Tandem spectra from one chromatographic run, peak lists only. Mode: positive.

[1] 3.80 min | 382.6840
  130.082 [9]
  146.056 [28]
  159.089 [23]
  181.094 [10]
  183.146 [11]
  185.090 [14]
  188.068 [100]
  189.071 [21]
  268.129 [10]
  350.134 [10]

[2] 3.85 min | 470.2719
  120.079 [8]
  127.085 [5]
  155.080 [13]
  183.148 [8]
  229.152 [100]
  230.155 [14]
  342.200 [7]
  393.221 [4]
  410.248 [12]
  467.272 [5]

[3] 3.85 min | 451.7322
  120.079 [74]
  167.081 [13]
  184.107 [18]
  207.110 [19]
  212.098 [23]
  217.097 [24]
  229.153 [100]
  230.157 [17]
  350.133 [27]
  435.226 [18]

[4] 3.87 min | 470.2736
  86.095 [5]
  127.085 [4]
  155.081 [14]
  183.109 [8]
  183.147 [4]
  201.122 [6]
  229.152 [100]
  230.159 [6]
  244.095 [4]
  410.247 [7]

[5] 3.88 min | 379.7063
  118.083 [24]
  143.116 [21]
  183.111 [22]
  199.105 [35]
  217.132 [100]
  218.137 [20]
  227.101 [51]
  229.115 [22]
  245.126 [51]
  268.163 [26]

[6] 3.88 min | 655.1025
  136.076 [16]
  229.152 [100]
  230.111 [72]
  230.155 [15]
  231.097 [98]
  232.101 [23]
  233.147 [18]
  302.144 [14]
  327.133 [37]
  329.179 [15]

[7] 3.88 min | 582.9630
  120.079 [16]
  129.103 [13]
  169.129 [18]
  185.128 [13]
  197.125 [12]
  229.148 [12]
  243.131 [11]
  263.138 [100]
  295.142 [12]
  326.168 [12]

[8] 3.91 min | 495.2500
  120.080 [16]
  207.111 [100]
  208.119 [11]
  212.100 [33]
  229.154 [76]
  230.154 [8]
  235.106 [19]
  309.140 [10]
  437.164 [17]
  440.251 [9]

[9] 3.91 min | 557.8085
  155.080 [26]
  215.137 [100]
  216.140 [15]
  249.156 [12]
  272.158 [40]
  277.153 [11]
  284.124 [13]
  385.243 [10]
  415.219 [10]
  534.254 [11]

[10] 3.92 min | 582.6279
  102.052 [14]
  110.068 [24]
  169.129 [15]
  185.166 [16]
  226.156 [20]
  229.155 [21]
  263.137 [100]
  264.142 [18]
  266.160 [17]
  326.173 [18]

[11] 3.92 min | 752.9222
  215.137 [100]
  216.142 [14]
  229.149 [20]
  245.113 [17]
  426.225 [13]
  453.245 [17]
  636.349 [23]
  653.356 [22]
  654.358 [25]
  751.376 [36]

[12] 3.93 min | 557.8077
  155.081 [17]
  169.131 [11]
  215.137 [100]
  216.140 [19]
  249.160 [11]
  258.109 [12]
  272.156 [52]
  273.161 [14]
  405.208 [11]
  534.258 [16]

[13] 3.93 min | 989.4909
  212.101 [10]
  229.152 [22]
  230.162 [4]
  437.173 [4]
  440.249 [100]
  441.255 [27]
  522.248 [5]
  550.250 [11]
  761.346 [8]
  989.502 [29]

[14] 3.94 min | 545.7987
  118.083 [16]
  143.117 [43]
  171.112 [42]
  217.131 [100]
  218.135 [26]
  227.102 [21]
  245.127 [75]
  246.138 [16]
  326.168 [25]
  351.203 [21]

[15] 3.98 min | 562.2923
  120.080 [13]
  136.077 [14]
  166.085 [14]
  217.133 [15]
  226.157 [14]
  229.150 [13]
  263.137 [100]
  264.139 [34]
  341.185 [11]
  536.291 [14]

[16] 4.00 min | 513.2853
  171.148 [26]
  199.141 [11]
  227.100 [9]
  245.112 [100]
  246.117 [12]
  342.179 [8]
  455.259 [15]
  456.264 [7]
  472.288 [6]
  486.268 [4]

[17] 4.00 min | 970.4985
  284.134 [14]
  327.200 [18]
  527.222 [14]
  644.305 [95]
  645.305 [30]
  725.367 [18]
  759.353 [19]
  853.427 [20]
  854.420 [14]
  970.497 [100]

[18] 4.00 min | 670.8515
  173.124 [24]
  201.120 [66]
  227.099 [18]
  229.153 [20]
  263.133 [20]
  300.189 [100]
  301.190 [17]
  358.194 [86]
  359.199 [15]
  634.329 [19]

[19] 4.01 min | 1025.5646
  527.275 [12]
  583.326 [20]
  584.317 [15]
  653.403 [11]
  781.462 [53]
  782.459 [27]
  783.464 [11]
  827.429 [66]
  828.415 [25]
  1025.556 [100]

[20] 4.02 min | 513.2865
  171.147 [29]
  199.140 [11]
  217.131 [6]
  227.100 [6]
  245.111 [100]
  246.113 [12]
  342.180 [11]
  427.268 [6]
  455.261 [16]
  472.287 [8]

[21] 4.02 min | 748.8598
  166.085 [6]
  196.059 [10]
  213.120 [4]
  263.136 [100]
  264.140 [21]
  277.081 [37]
  374.169 [6]
  392.180 [7]
  588.307 [4]
  748.849 [7]

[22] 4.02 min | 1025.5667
  199.139 [7]
  342.182 [10]
  355.159 [7]
  583.317 [14]
  781.458 [40]
  782.464 [8]
  827.427 [62]
  828.426 [40]
  829.437 [15]
  1025.564 [100]

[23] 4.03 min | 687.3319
  212.100 [15]
  213.120 [21]
  217.081 [6]
  229.153 [100]
  230.156 [8]
  263.138 [7]
  288.116 [15]
  343.196 [6]
  440.249 [40]
  441.257 [7]

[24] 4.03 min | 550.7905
  136.071 [13]
  183.145 [8]
  212.102 [7]
  230.108 [100]
  231.116 [11]
  235.141 [16]
  240.165 [5]
  263.138 [11]
  337.219 [13]
  365.210 [18]

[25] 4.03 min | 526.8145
  171.114 [4]
  171.147 [6]
  187.106 [34]
  215.102 [7]
  217.131 [4]
  229.153 [100]
  230.154 [11]
  494.237 [4]
  523.336 [6]
  526.811 [7]

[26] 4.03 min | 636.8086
  183.148 [7]
  185.090 [8]
  187.070 [7]
  212.103 [18]
  229.153 [100]
  230.157 [15]
  263.138 [6]
  440.248 [20]
  500.206 [5]
  534.227 [8]

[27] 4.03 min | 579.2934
  120.079 [13]
  167.079 [15]
  212.100 [13]
  229.117 [15]
  229.152 [100]
  230.158 [14]
  263.138 [40]
  279.130 [47]
  280.132 [14]
  440.242 [21]

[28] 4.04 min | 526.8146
  86.095 [5]
  171.150 [3]
  183.148 [4]
  187.107 [18]
  188.109 [4]
  215.102 [5]
  229.153 [100]
  230.156 [11]
  441.758 [5]
  526.818 [4]

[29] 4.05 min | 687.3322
  212.101 [14]
  213.122 [11]
  217.080 [11]
  229.153 [100]
  230.157 [10]
  288.119 [13]
  343.195 [5]
  440.249 [31]
  441.254 [10]
  647.293 [4]

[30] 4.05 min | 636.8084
  159.073 [5]
  187.069 [4]
  212.102 [16]
  229.155 [100]
  230.156 [11]
  343.195 [4]
  440.252 [22]
  441.245 [5]
  498.201 [4]
  534.223 [7]

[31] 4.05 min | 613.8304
  173.127 [39]
  201.122 [100]
  235.143 [24]
  244.128 [20]
  245.127 [20]
  255.172 [19]
  263.134 [25]
  300.189 [97]
  301.193 [24]
  520.288 [43]

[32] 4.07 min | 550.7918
  136.073 [11]
  211.145 [8]
  230.112 [100]
  231.111 [12]
  235.145 [14]
  245.126 [11]
  252.129 [8]
  263.135 [10]
  337.224 [21]
  365.218 [21]

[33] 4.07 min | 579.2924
  136.073 [11]
  229.090 [9]
  229.152 [14]
  261.123 [7]
  263.139 [19]
  279.131 [100]
  280.137 [24]
  357.152 [10]
  505.218 [7]
  539.249 [7]

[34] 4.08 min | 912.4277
  229.153 [100]
  230.159 [13]
  287.133 [22]
  440.249 [88]
  441.253 [34]
  551.241 [20]
  719.298 [12]
  737.306 [53]
  738.313 [19]
  755.395 [14]

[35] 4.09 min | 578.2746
  116.070 [8]
  182.079 [8]
  185.163 [20]
  229.152 [25]
  261.121 [7]
  270.175 [7]
  279.131 [100]
  280.137 [18]
  357.152 [16]
  504.218 [9]

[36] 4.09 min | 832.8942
  212.099 [13]
  229.153 [90]
  230.155 [11]
  343.197 [8]
  440.250 [100]
  441.252 [24]
  442.256 [12]
  579.244 [23]
  755.386 [10]
  832.886 [8]

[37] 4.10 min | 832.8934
  212.100 [14]
  229.152 [100]
  230.156 [14]
  343.193 [7]
  440.246 [90]
  441.252 [31]
  553.329 [5]
  579.236 [19]
  580.241 [5]
  755.389 [9]

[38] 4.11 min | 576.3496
  185.163 [87]
  187.105 [8]
  213.158 [39]
  229.153 [81]
  230.153 [16]
  263.135 [9]
  270.178 [10]
  279.131 [100]
  280.131 [13]
  358.128 [8]

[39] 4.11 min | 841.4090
  212.100 [8]
  213.161 [7]
  229.153 [100]
  230.156 [9]
  244.128 [9]
  440.245 [69]
  441.250 [20]
  579.238 [23]
  755.390 [11]
  832.944 [6]

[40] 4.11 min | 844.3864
  212.104 [14]
  229.153 [100]
  230.156 [16]
  264.130 [8]
  292.128 [12]
  440.246 [77]
  441.247 [30]
  442.249 [6]
  579.234 [15]
  844.394 [9]

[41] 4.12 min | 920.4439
  229.152 [71]
  440.249 [81]
  441.252 [12]
  640.369 [45]
  641.376 [13]
  666.286 [12]
  737.304 [24]
  738.339 [13]
  755.391 [13]
  918.478 [100]

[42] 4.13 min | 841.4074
  212.101 [17]
  229.152 [100]
  230.151 [12]
  244.125 [7]
  292.128 [12]
  440.248 [70]
  441.246 [21]
  579.235 [15]
  580.238 [11]
  755.386 [8]

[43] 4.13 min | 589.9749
  136.075 [21]
  173.128 [54]
  201.122 [100]
  217.129 [24]
  229.156 [29]
  244.126 [76]
  245.130 [37]
  277.150 [21]
  286.141 [41]
  300.189 [42]

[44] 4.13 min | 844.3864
  212.102 [11]
  229.153 [100]
  230.154 [20]
  244.128 [23]
  440.251 [86]
  441.251 [33]
  491.181 [9]
  579.245 [10]
  755.396 [9]
  844.389 [11]

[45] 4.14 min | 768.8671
  229.153 [100]
  230.156 [21]
  244.127 [34]
  409.177 [18]
  423.219 [22]
  440.246 [48]
  441.251 [23]
  527.273 [26]
  601.303 [19]
  734.339 [19]

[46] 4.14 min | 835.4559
  212.100 [18]
  229.154 [91]
  230.157 [19]
  323.171 [8]
  358.194 [14]
  440.248 [100]
  441.247 [25]
  579.236 [19]
  640.362 [8]
  755.393 [8]

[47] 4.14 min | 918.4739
  229.156 [67]
  231.164 [9]
  244.128 [10]
  269.115 [10]
  287.136 [18]
  440.253 [15]
  640.364 [100]
  641.347 [13]
  787.389 [10]
  918.471 [13]

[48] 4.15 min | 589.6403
  147.074 [22]
  173.127 [75]
  201.121 [93]
  217.132 [66]
  229.152 [27]
  244.126 [100]
  245.131 [22]
  263.139 [22]
  286.137 [28]
  300.188 [25]

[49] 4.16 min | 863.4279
  137.102 [8]
  213.119 [8]
  229.156 [13]
  230.114 [23]
  231.172 [7]
  331.163 [8]
  358.203 [6]
  836.021 [9]
  856.660 [8]
  863.429 [100]

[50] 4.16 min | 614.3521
  155.080 [25]
  199.180 [14]
  215.138 [100]
  216.137 [12]
  272.158 [81]
  273.159 [14]
  292.126 [11]
  367.230 [11]
  385.242 [13]
  581.360 [18]

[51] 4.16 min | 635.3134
  166.049 [7]
  185.166 [5]
  229.150 [13]
  261.119 [6]
  261.151 [4]
  265.124 [5]
  279.130 [100]
  280.136 [19]
  504.234 [5]
  617.312 [6]

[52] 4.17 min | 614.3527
  127.085 [9]
  155.079 [25]
  197.125 [8]
  199.179 [10]
  215.137 [100]
  216.142 [8]
  227.173 [8]
  272.157 [51]
  292.125 [6]
  581.361 [9]

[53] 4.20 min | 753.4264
  229.154 [94]
  230.113 [20]
  258.108 [84]
  437.204 [40]
  454.228 [19]
  550.289 [18]
  567.313 [29]
  624.876 [32]
  625.382 [21]
  753.430 [100]

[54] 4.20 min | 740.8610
  213.119 [4]
  217.130 [9]
  233.096 [5]
  245.128 [14]
  261.089 [9]
  263.139 [100]
  264.139 [10]
  265.144 [5]
  392.179 [5]
  714.389 [9]

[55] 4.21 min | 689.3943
  229.153 [100]
  230.154 [23]
  280.164 [14]
  308.160 [14]
  326.170 [10]
  393.246 [22]
  421.239 [10]
  439.260 [12]
  478.264 [13]
  686.390 [10]

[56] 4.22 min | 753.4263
  229.153 [31]
  258.107 [27]
  437.202 [14]
  567.312 [11]
  624.875 [32]
  625.377 [23]
  744.422 [16]
  744.922 [15]
  745.423 [9]
  753.427 [100]

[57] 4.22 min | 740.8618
  166.085 [4]
  217.133 [9]
  233.093 [10]
  245.126 [13]
  246.132 [5]
  261.088 [10]
  263.138 [100]
  264.141 [17]
  374.172 [4]
  392.184 [8]

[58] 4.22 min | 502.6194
  169.131 [27]
  195.077 [10]
  197.127 [22]
  212.098 [18]
  229.152 [100]
  230.111 [36]
  230.155 [8]
  240.094 [18]
  258.105 [22]
  338.134 [10]

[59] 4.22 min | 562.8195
  171.147 [52]
  199.105 [24]
  199.144 [70]
  209.091 [13]
  227.101 [45]
  245.113 [100]
  326.168 [14]
  342.178 [22]
  344.177 [39]
  455.261 [32]

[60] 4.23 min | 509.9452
  120.079 [16]
  169.133 [34]
  195.076 [19]
  197.124 [22]
  212.099 [26]
  213.088 [27]
  229.150 [100]
  230.110 [61]
  230.160 [16]
  258.107 [20]

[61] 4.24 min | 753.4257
  229.153 [41]
  230.111 [11]
  258.107 [33]
  437.201 [17]
  567.311 [14]
  624.874 [36]
  625.375 [29]
  744.420 [20]
  744.919 [19]
  753.425 [100]

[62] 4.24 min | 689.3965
  229.153 [100]
  230.156 [14]
  280.164 [13]
  308.156 [8]
  326.168 [13]
  393.249 [16]
  421.241 [16]
  439.255 [12]
  478.263 [12]
  689.395 [22]

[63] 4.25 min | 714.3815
  171.145 [19]
  175.106 [43]
  199.143 [28]
  205.066 [15]
  322.141 [88]
  421.207 [14]
  583.320 [43]
  584.323 [16]
  647.305 [100]
  648.310 [39]

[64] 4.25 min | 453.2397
  120.080 [52]
  169.098 [42]
  217.133 [100]
  219.147 [57]
  227.101 [86]
  229.114 [43]
  245.125 [52]
  247.141 [44]
  318.178 [37]
  344.179 [51]

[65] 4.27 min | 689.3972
  229.152 [100]
  230.155 [13]
  280.163 [18]
  308.158 [8]
  326.169 [13]
  393.248 [21]
  421.240 [14]
  439.252 [9]
  478.264 [9]
  689.402 [17]

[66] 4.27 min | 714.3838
  175.105 [49]
  199.143 [26]
  322.141 [90]
  421.205 [14]
  473.208 [23]
  583.317 [45]
  584.319 [13]
  647.302 [100]
  648.307 [33]
  653.396 [16]

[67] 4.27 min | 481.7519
  120.079 [100]
  143.116 [16]
  217.131 [27]
  223.106 [58]
  227.100 [52]
  245.126 [33]
  268.163 [9]
  298.176 [13]
  326.169 [38]
  471.218 [23]

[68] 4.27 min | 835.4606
  229.152 [60]
  292.127 [47]
  421.170 [54]
  440.250 [14]
  530.299 [13]
  617.295 [13]
  686.395 [10]
  730.382 [18]
  731.375 [12]
  835.459 [100]

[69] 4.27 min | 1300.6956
  244.131 [3]
  365.216 [4]
  399.193 [4]
  594.328 [28]
  595.322 [15]
  838.479 [8]
  1071.570 [3]
  1072.583 [4]
  1297.570 [3]
  1300.695 [100]

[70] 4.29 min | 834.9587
  229.152 [23]
  292.128 [14]
  421.169 [25]
  422.171 [6]
  440.249 [4]
  617.289 [6]
  624.873 [5]
  686.398 [4]
  730.372 [11]
  834.956 [100]

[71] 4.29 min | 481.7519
  120.080 [100]
  143.116 [10]
  171.113 [9]
  217.132 [22]
  223.106 [49]
  227.102 [47]
  245.129 [23]
  298.176 [12]
  326.170 [27]
  471.226 [17]

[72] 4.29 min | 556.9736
  136.074 [34]
  169.134 [5]
  181.096 [21]
  197.126 [10]
  229.154 [100]
  230.159 [7]
  258.109 [5]
  275.103 [9]
  292.127 [28]
  421.172 [18]

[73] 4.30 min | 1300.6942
  173.124 [7]
  428.235 [6]
  594.326 [29]
  595.317 [16]
  838.424 [8]
  839.461 [10]
  985.481 [7]
  1211.565 [8]
  1298.851 [7]
  1300.703 [100]

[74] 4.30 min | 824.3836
  229.153 [100]
  244.129 [33]
  288.119 [25]
  360.189 [83]
  361.193 [20]
  440.249 [65]
  491.176 [53]
  492.178 [22]
  562.213 [94]
  563.224 [32]

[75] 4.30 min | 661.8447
  173.128 [6]
  201.121 [20]
  230.110 [49]
  245.112 [100]
  246.111 [18]
  247.116 [5]
  300.188 [22]
  337.222 [6]
  496.315 [15]
  583.323 [5]

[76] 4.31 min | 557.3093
  136.074 [50]
  169.131 [15]
  181.095 [26]
  197.124 [7]
  229.155 [100]
  230.157 [14]
  258.103 [6]
  292.127 [33]
  326.165 [5]
  421.172 [16]

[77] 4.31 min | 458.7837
  110.070 [27]
  183.141 [3]
  223.153 [8]
  229.155 [100]
  230.159 [10]
  251.147 [13]
  279.143 [5]
  347.182 [9]
  365.193 [38]
  366.196 [8]

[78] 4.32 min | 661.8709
  230.113 [12]
  245.111 [100]
  246.111 [14]
  300.188 [6]
  373.169 [5]
  397.242 [7]
  455.265 [4]
  496.312 [8]
  583.319 [8]
  584.322 [5]

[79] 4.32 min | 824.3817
  229.152 [83]
  244.129 [100]
  360.189 [28]
  376.148 [14]
  440.249 [43]
  491.172 [48]
  534.224 [17]
  562.208 [56]
  656.320 [18]
  822.432 [27]

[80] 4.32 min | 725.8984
  86.094 [13]
  229.153 [27]
  244.127 [12]
  245.112 [100]
  296.195 [12]
  421.214 [10]
  583.315 [20]
  624.371 [32]
  625.375 [16]
  647.303 [16]

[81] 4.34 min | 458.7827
  110.071 [20]
  183.146 [7]
  223.154 [5]
  229.153 [100]
  230.155 [10]
  251.148 [13]
  347.182 [15]
  365.191 [56]
  366.194 [8]
  450.278 [4]

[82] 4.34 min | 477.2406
  120.080 [51]
  217.131 [30]
  245.112 [100]
  246.115 [26]
  267.147 [29]
  268.153 [13]
  295.141 [15]
  296.148 [16]
  318.180 [11]
  392.192 [12]

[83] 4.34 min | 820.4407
  227.104 [5]
  229.147 [7]
  244.127 [100]
  245.108 [7]
  245.133 [10]
  360.185 [5]
  392.185 [5]
  620.342 [5]
  656.319 [11]
  657.327 [11]

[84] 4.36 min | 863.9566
  244.127 [100]
  245.130 [12]
  300.189 [7]
  357.212 [5]
  463.252 [8]
  656.321 [14]
  657.322 [5]
  707.375 [4]
  708.377 [2]
  863.966 [2]

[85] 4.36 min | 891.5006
  229.154 [66]
  244.132 [14]
  383.226 [55]
  384.228 [16]
  385.228 [10]
  534.258 [37]
  627.347 [20]
  628.354 [18]
  889.490 [100]
  891.500 [40]

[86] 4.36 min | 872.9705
  244.128 [100]
  245.127 [13]
  300.189 [13]
  357.217 [4]
  463.253 [11]
  656.325 [16]
  657.323 [5]
  707.385 [6]
  708.376 [6]
  864.461 [5]

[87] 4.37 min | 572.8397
  173.125 [13]
  183.150 [10]
  201.120 [13]
  229.121 [7]
  229.154 [100]
  230.157 [25]
  244.129 [46]
  251.150 [18]
  300.191 [7]
  566.310 [7]

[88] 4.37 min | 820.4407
  204.085 [5]
  229.151 [9]
  230.109 [6]
  244.127 [100]
  245.132 [15]
  263.134 [5]
  361.196 [10]
  530.295 [6]
  623.367 [6]
  656.322 [14]

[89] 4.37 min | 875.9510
  147.077 [4]
  229.153 [5]
  244.127 [100]
  245.128 [12]
  300.189 [18]
  463.254 [7]
  464.261 [4]
  656.318 [12]
  657.330 [4]
  707.367 [7]

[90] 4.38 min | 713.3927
  159.110 [17]
  187.106 [35]
  211.143 [21]
  231.168 [37]
  295.138 [18]
  392.192 [47]
  508.317 [18]
  639.354 [31]
  640.366 [100]
  641.373 [29]

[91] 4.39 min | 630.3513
  150.055 [14]
  171.147 [6]
  187.107 [9]
  227.101 [8]
  229.152 [100]
  230.156 [20]
  249.122 [8]
  326.171 [5]
  475.221 [6]
  583.323 [6]

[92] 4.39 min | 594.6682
  101.068 [10]
  136.073 [14]
  197.124 [10]
  229.152 [100]
  230.157 [11]
  249.158 [13]
  258.107 [22]
  277.152 [14]
  343.160 [13]
  535.255 [10]

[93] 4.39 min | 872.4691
  244.128 [100]
  245.129 [15]
  300.188 [12]
  357.213 [6]
  463.257 [12]
  656.325 [15]
  657.318 [7]
  707.378 [6]
  708.376 [6]
  863.948 [5]

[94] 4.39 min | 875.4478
  244.127 [100]
  245.131 [19]
  300.187 [11]
  301.192 [5]
  357.205 [7]
  463.251 [11]
  656.316 [16]
  657.328 [5]
  707.381 [5]
  864.450 [5]

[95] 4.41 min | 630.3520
  150.057 [2]
  187.106 [10]
  215.101 [3]
  229.153 [100]
  230.156 [12]
  249.124 [2]
  251.148 [2]
  342.236 [2]
  461.285 [2]
  583.319 [2]

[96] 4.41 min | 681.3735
  136.074 [3]
  183.146 [3]
  189.087 [4]
  217.080 [15]
  218.082 [4]
  229.152 [100]
  230.155 [13]
  316.145 [3]
  462.298 [3]
  681.380 [4]

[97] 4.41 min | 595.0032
  198.132 [13]
  229.152 [100]
  230.152 [12]
  244.128 [16]
  249.158 [49]
  343.163 [16]
  344.165 [34]
  469.258 [24]
  592.318 [54]
  593.340 [36]

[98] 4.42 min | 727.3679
  185.129 [7]
  211.146 [5]
  213.122 [6]
  229.159 [7]
  261.124 [6]
  279.132 [100]
  280.133 [14]
  539.251 [17]
  540.249 [9]
  652.337 [7]

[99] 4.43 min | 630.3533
  187.105 [11]
  188.110 [1]
  215.101 [6]
  229.152 [100]
  230.155 [13]
  342.237 [1]
  344.146 [1]
  439.288 [1]
  607.316 [1]
  630.347 [3]

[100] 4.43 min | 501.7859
  136.073 [38]
  155.080 [24]
  185.162 [100]
  213.157 [71]
  229.152 [96]
  245.125 [28]
  286.172 [31]
  376.217 [22]
  383.226 [57]
  399.197 [27]

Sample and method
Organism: Mus musculus
MS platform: maXis
Preparation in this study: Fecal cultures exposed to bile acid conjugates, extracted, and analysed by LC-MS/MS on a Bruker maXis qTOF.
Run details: dose: 25 uM; method: LC-MS maXis; material: fecal culture; treatment: Tyr-conjugated bile acid
Project: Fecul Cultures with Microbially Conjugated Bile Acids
